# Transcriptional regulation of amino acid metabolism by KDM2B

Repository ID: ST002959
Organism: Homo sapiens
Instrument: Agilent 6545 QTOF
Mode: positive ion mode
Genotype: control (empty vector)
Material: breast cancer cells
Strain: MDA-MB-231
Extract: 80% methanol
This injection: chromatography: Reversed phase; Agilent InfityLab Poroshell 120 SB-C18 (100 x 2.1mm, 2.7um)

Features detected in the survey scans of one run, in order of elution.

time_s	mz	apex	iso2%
210	114.055	2.9e5	-
211	180.068	4.1e5	-
211	204.123	2.8e5	-
211	209.982	1.9e5	-
211	158.096	1.6e5	-
212	464.080	7.0e5	3
212	217.154	5.0e5	-
212	310.175	1.8e5	-
212	296.127	6.1e5	-
212	314.090	2.3e5	-
212	318.165	2.1e5	-
212	273.051	1.6e5	-
213	209.092	1.4e6	-
213	311.123	5.3e5	-
213	367.080	1.8e5	-
215	205.016	4.0e5	-
215	236.034	3.2e5	-
215	220.171	2.8e5	-
215	192.121	2.5e5	-
215	189.043	2.3e5	-
215	252.160	2.2e5	-
215	287.218	1.7e5	-
215	224.128	1.6e5	-
215	394.128	1.5e5	-
215	219.174	1.5e5	-
218	294.144	8.4e5	-
218	308.127	2.4e5	-
219	245.058	4.2e5	-
219	372.211	3.8e5	-
219	425.170	2.1e5	-
219	332.144	1.7e5	-
219	397.138	1.7e5	-
220	402.093	2.7e5	-
220	367.150	1.7e5	-
220	122.096	9.8e5	-
220	160.076	6.4e5	-
220	401.214	3.2e5	-
220	290.116	1.9e5	-
221	215.048	1.3e6	-
221	278.116	6.9e5	-
